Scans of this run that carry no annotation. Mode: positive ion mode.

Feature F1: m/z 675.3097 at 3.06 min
233.0695   100 | 629.3054   89 | 207.0539   72 | 277.0953   71 | 251.0799   58 | 163.0278   41 | 189.0433   30 | 321.1215   26 | 365.1485   13 | 630.3099   12 | 303.1106   11 | 259.0852   10 | 409.1743   9 | 391.1633   8

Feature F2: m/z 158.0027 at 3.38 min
125.0024   100 | 97.0076   44 | 106.9919   43 | 78.9971   9

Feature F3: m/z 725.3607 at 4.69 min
369.0894   100 | 351.0787   92 | 172.9428   65 | 190.9533   45 | 253.1111   37 | 271.1215   30 | 154.9322   18 | 333.0677   12 | 89.0598   8 | 413.2367   8 | 511.2042   6 | 289.1324   6 | 370.0918   6 | 136.9212   5

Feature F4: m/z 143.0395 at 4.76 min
79.0180   100 | 88.0232   40 | 84.9598   28 | 120.0236   22 | 70.0129   17 | 56.9653   8 | 102.9702   6 | 97.0076   5

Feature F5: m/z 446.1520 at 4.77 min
272.9585   100 | 247.0853   77 | 162.9915   71 | 144.9809   68 | 133.0648   67 | 357.0530   61 | 100.9911   41 | 254.9480   39 | 56.9653   27 | 210.9585   25 | 339.0424   24 | 192.9477   18 | 441.1468   17 | 119.0016   16

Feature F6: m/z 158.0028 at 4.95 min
125.0025   100 | 106.9919   43 | 97.0076   43 | 78.9972   8

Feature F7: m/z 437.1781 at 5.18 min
391.1465   100 | 414.1634   17 | 373.1356   16 | 409.1573   13 | 392.1495   9 | 432.1750   6 | 396.1513   5

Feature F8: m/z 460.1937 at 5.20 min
391.1465   100 | 373.1357   19 | 414.1624   17 | 409.1570   9 | 392.1495   8 | 396.1517   6 | 337.1118   4

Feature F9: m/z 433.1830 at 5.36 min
405.1621   100 | 387.1515   74 | 387.6531   11 | 423.1726   11 | 406.1651   10 | 378.1462   10 | 369.1402   8 | 351.1282   8 | 388.1537   7 | 428.1779   4 | 396.1566   4

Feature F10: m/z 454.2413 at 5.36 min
367.1828   100 | 56.9653   39 | 385.1934   27 | 349.1720   24 | 368.1865   7 | 407.1598   5 | 331.1595   4 | 390.1989   4 | 387.1518   4 | 301.2047   4

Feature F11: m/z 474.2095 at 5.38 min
405.1619   100 | 387.1512   29 | 428.1776   14 | 423.1723   9 | 406.1651   7 | 410.1666   5 | 351.1276   4 | 369.1395   3

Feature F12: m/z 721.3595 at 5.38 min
405.1620   100 | 387.1515   29 | 601.3597   15 | 423.1727   12 | 250.9898   9 | 406.1656   7 | 583.3492   7 | 369.1403   5 | 447.1888   5 | 232.9790   5 | 699.3262   4 | 89.0598   4 | 351.1284   4

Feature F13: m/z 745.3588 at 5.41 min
405.1620   100 | 387.1511   24 | 601.3599   15 | 423.1726   14 | 250.9896   8 | 406.1653   7 | 583.3499   6 | 232.9790   4 | 447.1887   4 | 89.0597   3 | 351.1324   3

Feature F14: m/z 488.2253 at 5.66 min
419.1776   100 | 401.1671   42 | 442.1932   11 | 420.1807   9 | 437.1881   8 | 383.1556   5 | 365.1432   5 | 424.1827   5 | 402.1702   4

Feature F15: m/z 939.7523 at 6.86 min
339.2207   100 | 357.2313   82 | 639.4871   36 | 321.2095   35 | 375.2418   8 | 340.2236   7 | 358.2349   5 | 640.4907   5 | 89.0597   3

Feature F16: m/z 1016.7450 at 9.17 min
227.2006   100 | 255.2318   22 | 199.1689   21 | 59.0496   5 | 228.2039   5 | 89.0595   5 | 95.0855   3

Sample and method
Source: Homo sapiens
Instrument: Q Exactive
Study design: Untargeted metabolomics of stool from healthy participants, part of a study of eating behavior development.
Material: stool
Method: C18 RP-UHPLC, Q Exactive, positive mode
Extract: ethanol-water (9:1)
Clinical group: healthy
Data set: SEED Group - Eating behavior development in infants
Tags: Metabolomics
